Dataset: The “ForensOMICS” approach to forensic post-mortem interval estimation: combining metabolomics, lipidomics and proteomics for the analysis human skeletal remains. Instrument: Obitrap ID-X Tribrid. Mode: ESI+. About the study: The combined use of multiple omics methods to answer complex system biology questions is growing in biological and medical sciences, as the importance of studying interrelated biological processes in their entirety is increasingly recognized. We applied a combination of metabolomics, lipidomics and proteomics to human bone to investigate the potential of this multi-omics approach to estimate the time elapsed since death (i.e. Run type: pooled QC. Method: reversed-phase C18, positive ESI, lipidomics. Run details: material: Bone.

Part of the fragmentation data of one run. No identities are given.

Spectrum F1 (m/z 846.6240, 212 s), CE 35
{89.059, 302}; {107.002, 322}; {111.117, 363}; {134.163, 355}; {136.182, 414}; {227.128, 804}; {245.903, 557}; {327.100, 568}; {337.815, 468}; {380.259, 536}; {483.371, 999}; {583.072, 510}; {615.394, 534}; {634.362, 523}; {769.609, 547}

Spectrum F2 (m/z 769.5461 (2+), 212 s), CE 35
{131.070, 82}; {133.086, 999}; {147.359, 127}; {173.458, 306}; {175.096, 100}; {177.112, 526}; {199.125, 153}; {221.138, 368}; {243.151, 89}; {265.164, 86}; {283.174, 91}; {309.191, 85}; {341.342, 145}; {353.217, 118}; {385.368, 104}; {397.244, 74}; {761.031, 131}; {761.534, 102}; {769.546, 130}; {828.516, 77}; {1004.615, 100}; {1093.681, 76}; {1136.704, 84}; {1212.881, 89}; {1213.878, 81}; {1257.905, 86}; {1301.925, 81}; {1389.985, 81}

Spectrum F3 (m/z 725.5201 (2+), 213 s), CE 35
{133.086, 978}; {173.462, 999}; {177.112, 514}; {184.271, 93}; {199.125, 132}; {217.069, 97}; {221.138, 452}; {265.164, 93}; {269.590, 89}; {328.080, 101}; {338.665, 117}; {341.341, 318}; {350.267, 97}; {385.368, 197}; {491.427, 118}; {498.398, 110}; {549.877, 117}; {557.435, 114}; {717.513, 127}; {725.518, 236}; {804.612, 115}; {922.262, 103}; {922.389, 116}; {1005.611, 113}; {1058.616, 120}; {1124.822, 161}; {1405.001, 106}; {1444.850, 107}

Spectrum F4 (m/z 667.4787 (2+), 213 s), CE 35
{122.300, 82}; {126.199, 105}; {133.086, 590}; {135.433, 104}; {152.063, 107}; {160.138, 110}; {173.454, 379}; {173.464, 999}; {177.112, 297}; {187.400, 120}; {190.862, 115}; {191.661, 122}; {191.901, 110}; {195.295, 109}; {204.026, 122}; {265.847, 118}; {367.236, 132}; {492.146, 122}; {512.264, 119}; {543.854, 147}; {1192.145, 131}; {1204.115, 160}

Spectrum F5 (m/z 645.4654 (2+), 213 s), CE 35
{117.091, 229}; {125.502, 107}; {133.086, 999}; {134.089, 120}; {162.541, 98}; {173.457, 993}; {173.466, 373}; {177.112, 531}; {186.776, 115}; {187.611, 108}; {221.138, 292}; {224.937, 115}; {243.151, 121}; {245.028, 113}; {246.776, 120}; {249.982, 123}; {256.346, 106}; {265.349, 139}; {271.578, 121}; {301.195, 132}; {311.670, 120}; {313.308, 161}; {494.616, 127}; {579.749, 144}; {740.469, 126}; {794.818, 148}; {1097.792, 179}; {1120.872, 138}

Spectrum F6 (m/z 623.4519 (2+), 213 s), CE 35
{113.206, 85}; {117.090, 138}; {133.086, 519}; {133.682, 109}; {143.388, 118}; {147.344, 134}; {147.354, 457}; {147.365, 365}; {147.374, 164}; {147.384, 169}; {150.656, 128}; {152.671, 128}; {173.460, 999}; {177.112, 219}; {209.328, 113}; {213.482, 124}; {218.040, 154}; {314.315, 125}; {315.702, 149}; {340.209, 135}; {346.736, 139}; {397.707, 132}; {409.369, 141}; {456.127, 136}; {488.814, 163}; {667.357, 165}; {870.161, 167}; {927.174, 151}

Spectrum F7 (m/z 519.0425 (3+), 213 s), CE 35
{132.118, 79}; {133.086, 900}; {134.089, 71}; {134.879, 67}; {137.936, 83}; {140.389, 77}; {169.612, 72}; {173.461, 999}; {177.112, 364}; {190.998, 88}; {221.138, 270}; {221.640, 103}; {231.198, 79}; {235.205, 79}; {311.366, 93}; {329.797, 105}; {375.516, 106}; {401.939, 90}; {503.306, 400}; {689.893, 99}; {776.657, 105}; {817.513, 95}; {1176.748, 122}; {1286.949, 106}

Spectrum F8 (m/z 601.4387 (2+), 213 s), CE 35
{111.318, 63}; {111.744, 59}; {117.091, 109}; {119.959, 58}; {131.070, 76}; {133.086, 560}; {134.089, 114}; {156.583, 80}; {173.463, 999}; {177.112, 220}; {178.115, 75}; {194.131, 74}; {198.916, 87}; {207.671, 95}; {227.619, 79}; {266.517, 91}; {335.379, 84}; {338.512, 102}; {375.570, 79}; {376.583, 91}; {484.597, 87}; {580.657, 115}; {584.474, 127}; {798.802, 92}; {821.254, 94}; {957.637, 96}; {1044.751, 124}; {1114.209, 87}

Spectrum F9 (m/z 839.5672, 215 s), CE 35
{92.077, 33}; {102.971, 34}; {121.101, 39}; {130.129, 50}; {133.158, 52}; {149.132, 50}; {172.984, 50}; {179.054, 59}; {179.899, 69}; {185.145, 56}; {194.222, 59}; {394.828, 60}; {452.765, 64}; {573.381, 68}; {657.026, 79}; {786.597, 91}; {793.024, 85}; {819.511, 71}; {839.567, 999}

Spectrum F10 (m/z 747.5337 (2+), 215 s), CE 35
{133.086, 999}; {134.089, 185}; {147.339, 117}; {147.349, 131}; {147.358, 296}; {147.369, 122}; {147.379, 107}; {173.461, 605}; {177.112, 383}; {178.116, 84}; {184.073, 576}; {199.124, 84}; {199.627, 108}; {221.138, 137}; {222.142, 94}; {243.654, 117}; {296.492, 84}; {342.345, 138}; {377.803, 96}; {385.369, 89}; {386.373, 104}; {398.247, 100}; {621.072, 89}; {645.423, 86}; {731.543, 166}; {749.040, 125}; {749.529, 599}; {1107.585, 105}

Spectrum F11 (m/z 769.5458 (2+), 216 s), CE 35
{133.086, 999}; {173.459, 633}; {175.096, 70}; {177.112, 598}; {178.115, 117}; {194.491, 60}; {199.125, 97}; {221.138, 239}; {243.151, 126}; {261.820, 62}; {265.164, 100}; {275.694, 60}; {283.176, 70}; {309.190, 90}; {341.341, 137}; {342.345, 74}; {353.216, 70}; {385.366, 128}; {392.235, 59}; {646.400, 61}; {650.343, 66}; {761.534, 160}; {769.543, 162}; {872.544, 92}; {960.595, 88}; {961.597, 101}; {1048.640, 82}; {1301.932, 123}

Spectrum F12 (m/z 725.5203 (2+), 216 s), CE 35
{128.744, 51}; {132.854, 59}; {133.086, 305}; {134.734, 60}; {135.602, 48}; {154.012, 65}; {173.438, 66}; {173.460, 999}; {177.112, 132}; {184.728, 62}; {277.717, 82}; {443.092, 70}; {461.560, 82}; {507.329, 92}; {641.599, 83}; {821.922, 77}; {840.200, 87}; {1346.190, 79}; {1399.844, 84}

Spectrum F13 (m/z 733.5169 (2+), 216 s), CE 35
{133.085, 463}; {134.402, 126}; {138.026, 99}; {141.090, 124}; {161.436, 141}; {173.456, 999}; {173.465, 749}; {177.112, 173}; {182.734, 177}; {197.261, 128}; {222.156, 138}; {227.264, 136}; {273.666, 127}; {499.225, 136}; {713.044, 154}; {922.585, 163}; {958.358, 158}; {1163.912, 160}

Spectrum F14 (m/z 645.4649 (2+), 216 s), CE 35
{115.112, 51}; {119.458, 47}; {121.568, 47}; {132.578, 51}; {133.085, 152}; {138.366, 61}; {173.458, 999}; {177.112, 138}; {228.197, 77}; {330.269, 76}; {608.135, 73}; {737.203, 69}; {907.782, 80}; {1031.812, 83}; {1220.783, 76}; {1278.295, 81}

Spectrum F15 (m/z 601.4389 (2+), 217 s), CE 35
{111.174, 67}; {111.917, 65}; {117.091, 98}; {131.070, 92}; {133.086, 999}; {134.089, 132}; {135.836, 89}; {139.010, 74}; {141.991, 64}; {147.584, 73}; {173.461, 839}; {177.112, 464}; {178.115, 94}; {199.125, 102}; {199.627, 118}; {221.138, 282}; {221.639, 88}; {236.578, 84}; {283.174, 99}; {287.389, 77}; {309.191, 94}; {314.314, 120}; {320.702, 87}; {353.218, 155}; {357.338, 103}; {432.250, 85}; {502.698, 83}; {585.443, 87}

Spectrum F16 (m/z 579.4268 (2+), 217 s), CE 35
{117.091, 108}; {131.070, 55}; {133.086, 999}; {134.089, 67}; {173.456, 289}; {173.466, 202}; {177.112, 403}; {199.125, 107}; {221.138, 307}; {243.152, 79}; {265.164, 74}; {283.175, 85}; {309.190, 85}; {313.310, 93}; {314.314, 54}; {353.219, 64}; {357.337, 53}; {397.246, 72}; {450.276, 117}; {492.970, 53}; {652.414, 56}; {679.413, 78}; {723.434, 55}; {740.465, 57}; {767.462, 85}; {784.487, 57}; {811.487, 62}; {1008.735, 62}

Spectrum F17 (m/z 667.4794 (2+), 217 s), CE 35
{133.086, 999}; {134.089, 95}; {136.984, 78}; {147.341, 144}; {147.351, 194}; {147.361, 294}; {147.371, 109}; {149.313, 80}; {151.251, 73}; {166.895, 95}; {173.457, 567}; {173.466, 133}; {177.112, 335}; {195.124, 97}; {205.833, 105}; {221.139, 114}; {242.785, 95}; {268.074, 112}; {282.191, 125}; {309.192, 132}; {313.311, 152}; {339.289, 143}; {410.349, 106}; {425.450, 113}; {505.386, 147}; {587.465, 216}; {615.499, 318}; {1141.826, 115}

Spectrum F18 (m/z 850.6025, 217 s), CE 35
{89.059, 790}; {92.959, 341}; {95.085, 384}; {124.912, 450}; {133.086, 691}; {144.859, 391}; {184.073, 744}; {227.902, 487}; {595.992, 613}; {850.604, 999}

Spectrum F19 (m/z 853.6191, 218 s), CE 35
{108.929, 449}; {126.139, 612}; {137.150, 699}; {165.199, 640}; {169.211, 709}; {183.785, 699}; {236.957, 789}; {260.732, 769}; {265.967, 999}; {289.909, 789}; {435.330, 799}; {498.925, 855}

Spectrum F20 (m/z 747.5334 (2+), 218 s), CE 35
{133.086, 999}; {134.089, 156}; {134.234, 61}; {155.099, 68}; {170.257, 65}; {173.454, 232}; {173.464, 436}; {175.097, 103}; {175.725, 64}; {177.112, 495}; {178.115, 79}; {184.073, 158}; {219.177, 77}; {221.138, 213}; {427.272, 88}; {579.258, 80}; {634.777, 93}; {656.629, 87}; {689.461, 86}; {718.750, 80}; {730.533, 90}; {749.531, 558}; {1126.840, 109}; {1386.339, 93}; {1450.943, 88}

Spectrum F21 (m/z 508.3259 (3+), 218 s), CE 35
{133.086, 999}; {147.329, 118}; {147.337, 111}; {147.348, 195}; {147.357, 421}; {147.366, 175}; {147.376, 177}; {173.462, 831}; {177.112, 358}; {199.125, 197}; {221.138, 237}; {239.149, 167}; {244.190, 595}; {251.664, 156}; {261.884, 113}; {279.974, 111}; {378.245, 122}; {404.778, 133}; {440.431, 126}; {463.401, 227}; {490.423, 180}; {491.430, 939}; {584.795, 142}; {644.497, 154}; {765.435, 153}; {845.145, 134}; {1181.124, 160}; {1234.892, 129}

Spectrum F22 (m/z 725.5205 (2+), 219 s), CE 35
{129.254, 54}; {131.070, 68}; {133.086, 480}; {136.462, 51}; {141.937, 55}; {143.693, 54}; {156.657, 56}; {157.808, 71}; {173.460, 999}; {177.112, 387}; {180.703, 54}; {181.384, 60}; {221.138, 110}; {241.994, 69}; {243.150, 68}; {298.673, 73}; {303.982, 63}; {341.343, 89}; {489.391, 65}; {632.205, 70}; {717.499, 89}; {725.517, 109}; {730.662, 75}; {756.972, 78}; {765.953, 77}; {831.003, 67}; {969.164, 82}; {1075.403, 70}

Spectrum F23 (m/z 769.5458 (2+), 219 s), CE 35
{133.086, 550}; {134.090, 62}; {141.272, 66}; {152.231, 80}; {168.268, 70}; {172.299, 70}; {173.458, 999}; {177.112, 311}; {178.115, 91}; {206.508, 87}; {221.138, 192}; {229.362, 94}; {309.189, 138}; {334.503, 97}; {353.218, 126}; {366.847, 99}; {425.877, 89}; {596.470, 86}; {627.976, 92}; {671.905, 89}; {674.484, 84}; {761.535, 133}; {958.685, 90}; {1081.791, 99}

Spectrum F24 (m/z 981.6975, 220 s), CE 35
{116.088, 81}; {122.085, 84}; {123.158, 92}; {128.141, 117}; {163.172, 109}; {184.059, 108}; {265.251, 114}; {270.225, 120}; {288.902, 133}; {352.072, 165}; {800.746, 156}; {981.696, 999}

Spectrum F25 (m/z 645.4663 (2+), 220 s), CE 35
{117.090, 164}; {131.070, 69}; {133.085, 999}; {134.089, 95}; {173.456, 330}; {173.465, 300}; {177.112, 499}; {178.115, 105}; {221.138, 212}; {221.640, 113}; {251.664, 79}; {283.174, 84}; {284.178, 63}; {313.309, 113}; {357.337, 99}; {397.242, 92}; {460.283, 88}; {637.451, 82}; {680.414, 62}; {829.510, 60}; {873.540, 86}; {965.714, 69}; {1009.741, 134}; {1010.748, 65}; {1053.754, 80}; {1097.788, 73}; {1098.794, 79}; {1149.385, 60}

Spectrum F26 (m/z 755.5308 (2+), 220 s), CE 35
{133.086, 999}; {134.089, 156}; {147.338, 102}; {147.347, 150}; {147.357, 320}; {147.367, 120}; {147.378, 95}; {161.117, 113}; {173.460, 574}; {177.112, 491}; {180.453, 77}; {185.476, 73}; {199.125, 110}; {213.982, 75}; {221.138, 272}; {265.165, 119}; {283.174, 136}; {304.292, 79}; {309.191, 112}; {313.311, 159}; {357.338, 95}; {493.392, 87}; {547.814, 108}; {748.019, 128}; {1004.614, 98}; {1005.624, 116}; {1185.839, 114}; {1229.876, 105}

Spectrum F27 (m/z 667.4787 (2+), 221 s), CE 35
{124.167, 82}; {131.070, 82}; {133.086, 999}; {139.258, 84}; {145.396, 85}; {148.013, 84}; {150.651, 79}; {151.486, 71}; {173.453, 172}; {173.463, 968}; {176.161, 79}; {177.112, 463}; {189.330, 83}; {195.737, 89}; {203.468, 86}; {221.138, 306}; {309.190, 107}; {357.337, 145}; {544.595, 89}; {631.923, 116}; {829.521, 137}; {916.571, 133}; {960.598, 119}; {1052.760, 153}; {1096.793, 134}; {1097.804, 137}

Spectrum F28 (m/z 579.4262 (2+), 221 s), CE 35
{117.091, 93}; {133.086, 999}; {163.974, 69}; {173.453, 151}; {173.462, 759}; {177.112, 492}; {199.126, 109}; {218.957, 83}; {221.138, 448}; {225.285, 83}; {243.150, 120}; {245.565, 77}; {280.264, 104}; {283.173, 114}; {283.907, 75}; {284.856, 74}; {313.311, 102}; {322.542, 77}; {344.682, 70}; {450.777, 118}; {458.787, 112}; {533.333, 72}; {635.385, 81}; {740.462, 112}; {784.494, 81}; {828.510, 97}; {876.660, 108}; {964.710, 94}

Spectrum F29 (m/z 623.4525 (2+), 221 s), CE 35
{132.720, 60}; {133.086, 529}; {141.074, 67}; {158.731, 68}; {173.463, 999}; {173.759, 64}; {177.112, 285}; {180.028, 60}; {193.359, 63}; {195.881, 70}; {197.814, 65}; {198.451, 65}; {221.138, 232}; {222.877, 75}; {285.241, 71}; {309.190, 91}; {313.309, 142}; {330.313, 71}; {372.961, 99}; {394.802, 80}; {445.365, 85}; {480.300, 82}; {579.484, 89}; {829.520, 118}; {1168.229, 105}

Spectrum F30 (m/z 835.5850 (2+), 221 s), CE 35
{137.829, 150}; {149.841, 123}; {173.456, 999}; {173.465, 838}; {177.112, 813}; {195.760, 146}; {221.138, 524}; {226.464, 167}; {226.787, 179}; {227.128, 196}; {253.113, 149}; {258.021, 165}; {293.462, 181}; {298.507, 181}; {309.192, 170}; {320.607, 165}; {339.740, 180}; {341.341, 210}; {378.909, 190}; {428.341, 172}; {493.389, 200}; {755.570, 189}; {828.074, 245}; {845.212, 231}; {1336.180, 211}

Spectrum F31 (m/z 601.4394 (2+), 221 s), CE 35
{113.664, 87}; {114.780, 76}; {117.091, 176}; {126.114, 91}; {133.086, 926}; {134.089, 141}; {141.661, 123}; {147.334, 130}; {147.342, 199}; {147.353, 228}; {147.363, 398}; {147.372, 175}; {147.382, 153}; {147.417, 99}; {173.461, 999}; {177.112, 295}; {177.180, 127}; {178.116, 189}; {193.072, 138}; {199.125, 174}; {221.139, 214}; {248.155, 129}; {390.450, 143}; {557.418, 143}; {697.434, 194}; {948.006, 140}

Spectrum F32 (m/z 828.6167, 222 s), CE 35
{90.862, 300}; {93.975, 365}; {94.039, 352}; {133.085, 668}; {140.070, 596}; {224.128, 639}; {227.127, 978}; {238.170, 666}; {242.734, 663}; {313.272, 811}; {365.138, 678}; {448.947, 807}; {467.371, 999}; {818.893, 742}

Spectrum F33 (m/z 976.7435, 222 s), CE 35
{133.086, 738}; {141.171, 641}; {148.841, 673}; {151.077, 769}; {159.071, 772}; {167.942, 723}; {180.234, 856}; {304.812, 825}; {328.143, 946}; {342.947, 739}; {355.430, 917}; {455.248, 843}; {456.426, 999}; {965.466, 850}

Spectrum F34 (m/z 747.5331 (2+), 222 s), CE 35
{131.070, 50}; {133.086, 850}; {134.089, 61}; {173.459, 999}; {177.112, 355}; {205.234, 54}; {216.959, 57}; {221.138, 217}; {229.651, 85}; {283.174, 81}; {339.919, 73}; {341.342, 122}; {385.370, 80}; {445.076, 63}; {478.197, 71}; {544.493, 66}; {547.330, 100}; {603.483, 62}; {611.181, 73}; {730.537, 94}; {739.522, 83}; {814.102, 80}; {1092.675, 82}; {1213.876, 73}

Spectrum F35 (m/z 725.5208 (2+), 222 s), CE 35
{131.070, 72}; {133.086, 999}; {173.460, 554}; {177.112, 452}; {199.125, 115}; {221.138, 330}; {229.652, 66}; {265.165, 97}; {283.175, 68}; {309.191, 67}; {341.341, 112}; {353.218, 63}; {385.368, 120}; {397.243, 70}; {717.004, 74}; {717.509, 128}; {725.520, 149}; {872.546, 61}; {960.592, 110}; {1004.615, 74}; {1080.792, 57}; {1125.827, 65}; {1168.849, 83}; {1169.849, 88}; {1212.870, 65}; {1213.871, 65}; {1256.897, 76}; {1263.439, 57}

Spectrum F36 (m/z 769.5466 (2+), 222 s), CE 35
{131.070, 61}; {133.086, 999}; {134.089, 56}; {173.459, 959}; {175.096, 90}; {177.112, 573}; {199.125, 94}; {221.138, 196}; {243.151, 51}; {265.164, 98}; {283.173, 51}; {309.190, 97}; {341.341, 218}; {353.218, 68}; {358.447, 53}; {397.243, 56}; {761.537, 68}; {769.545, 145}; {916.567, 70}; {920.162, 54}; {943.565, 113}; {1048.646, 93}; {1093.677, 53}; {1137.699, 91}; {1169.850, 66}; {1212.690, 52}; {1213.880, 90}; {1438.438, 56}

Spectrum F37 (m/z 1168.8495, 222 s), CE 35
{133.086, 999}; {161.053, 279}; {173.927, 262}; {177.112, 539}; {184.155, 317}; {245.044, 295}; {270.955, 328}; {283.324, 310}; {390.974, 342}; {774.684, 464}; {975.036, 395}; {1018.926, 366}; {1152.826, 492}

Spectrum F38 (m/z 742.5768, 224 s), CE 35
{88.003, 308}; {89.059, 540}; {93.064, 431}; {99.036, 390}; {109.101, 478}; {123.080, 656}; {123.113, 484}; {132.919, 569}; {133.085, 659}; {136.170, 606}; {153.054, 635}; {250.287, 699}; {311.295, 719}; {312.825, 656}; {343.993, 691}; {385.893, 759}; {441.338, 999}; {467.309, 628}; {742.584, 618}

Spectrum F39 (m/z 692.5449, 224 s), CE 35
{89.060, 999}; {133.086, 361}; {157.104, 321}; {181.826, 317}; {184.073, 787}; {344.939, 352}; {404.681, 412}; {612.037, 408}

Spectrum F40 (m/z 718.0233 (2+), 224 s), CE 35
{128.412, 57}; {129.381, 61}; {133.086, 233}; {153.372, 65}; {157.430, 67}; {173.462, 999}; {177.112, 139}; {184.073, 227}; {196.601, 70}; {199.696, 73}; {220.908, 72}; {238.502, 90}; {346.351, 86}; {431.451, 84}; {456.229, 88}; {469.730, 93}; {1295.838, 89}

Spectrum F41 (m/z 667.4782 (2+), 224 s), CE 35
{124.840, 50}; {133.086, 999}; {134.089, 63}; {173.453, 148}; {173.462, 638}; {177.112, 436}; {180.215, 58}; {220.621, 61}; {221.138, 268}; {228.107, 59}; {265.164, 111}; {269.283, 72}; {298.794, 68}; {313.309, 89}; {313.503, 80}; {339.288, 71}; {357.336, 135}; {696.430, 86}; {740.469, 75}; {1096.789, 108}; {1097.787, 80}

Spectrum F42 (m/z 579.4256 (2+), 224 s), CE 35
{117.091, 161}; {133.086, 980}; {173.461, 999}; {175.097, 105}; {177.112, 467}; {199.125, 136}; {204.803, 95}; {221.138, 227}; {265.164, 147}; {283.174, 142}; {292.842, 88}; {305.278, 95}; {313.310, 160}; {355.317, 85}; {357.338, 136}; {397.244, 110}; {406.047, 102}; {408.229, 91}; {442.263, 95}; {450.276, 141}; {465.116, 113}; {547.334, 171}; {566.467, 101}; {679.407, 109}; {920.678, 140}; {921.692, 104}; {1002.999, 112}; {1067.461, 109}

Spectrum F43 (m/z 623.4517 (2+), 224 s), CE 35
{117.091, 117}; {119.348, 72}; {119.404, 79}; {133.086, 905}; {134.089, 83}; {137.180, 85}; {156.562, 89}; {157.234, 94}; {168.678, 89}; {170.590, 90}; {173.457, 999}; {173.467, 413}; {177.112, 219}; {219.337, 116}; {221.138, 297}; {222.236, 117}; {250.332, 100}; {309.189, 190}; {335.594, 125}; {387.577, 110}; {474.050, 154}; {530.394, 131}; {694.407, 117}; {921.693, 133}; {955.683, 118}; {1089.049, 138}

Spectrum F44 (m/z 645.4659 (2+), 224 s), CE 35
{117.091, 117}; {118.655, 96}; {124.685, 107}; {133.086, 791}; {135.225, 123}; {135.630, 102}; {146.691, 106}; {147.338, 136}; {147.347, 174}; {147.357, 388}; {147.368, 137}; {147.378, 165}; {147.386, 87}; {173.460, 999}; {177.112, 343}; {202.512, 118}; {221.138, 276}; {282.297, 146}; {359.908, 136}; {420.210, 133}; {586.444, 452}; {740.886, 159}

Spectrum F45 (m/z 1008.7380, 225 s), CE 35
{109.101, 717}; {115.982, 488}; {121.101, 635}; {159.116, 675}; {230.284, 777}; {245.201, 746}; {399.204, 921}; {416.220, 806}; {463.263, 804}; {491.232, 907}; {572.633, 999}; {860.522, 855}

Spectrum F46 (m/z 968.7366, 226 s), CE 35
{133.086, 950}; {168.164, 352}; {272.336, 370}; {283.893, 435}; {367.222, 432}; {380.157, 372}; {465.355, 443}; {536.607, 383}; {576.407, 417}; {610.244, 999}; {718.123, 418}; {968.736, 425}

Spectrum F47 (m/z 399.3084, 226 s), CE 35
{104.084, 8}; {123.982, 10}; {280.758, 8}; {296.295, 12}; {300.834, 11}; {341.202, 9}; {343.238, 10}; {399.308, 999}

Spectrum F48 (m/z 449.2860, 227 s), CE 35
{89.060, 93}; {90.976, 427}; {199.067, 51}; {247.738, 51}; {276.043, 53}; {279.277, 51}; {289.760, 50}; {381.298, 999}; {424.189, 61}; {449.289, 960}

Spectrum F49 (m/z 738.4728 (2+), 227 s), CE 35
{173.455, 15}; {173.464, 27}; {678.465, 5}; {738.473, 999}; {1437.959, 68}; {1438.968, 21}; {1453.952, 152}; {1454.955, 44}

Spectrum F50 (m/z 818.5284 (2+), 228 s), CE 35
{173.460, 71}; {184.073, 80}; {381.490, 5}; {630.476, 9}; {646.472, 5}; {782.557, 7}; {800.573, 27}; {801.622, 6}; {818.527, 999}; {1614.060, 185}; {1615.065, 85}

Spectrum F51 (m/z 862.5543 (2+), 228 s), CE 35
{173.455, 85}; {173.464, 148}; {177.112, 16}; {353.231, 20}; {516.373, 15}; {532.366, 22}; {580.351, 13}; {674.504, 33}; {688.481, 25}; {719.581, 13}; {744.509, 20}; {774.522, 51}; {845.647, 16}; {862.552, 999}; {1058.105, 12}; {1392.454, 14}; {1702.111, 179}; {1703.114, 284}; {1704.121, 92}
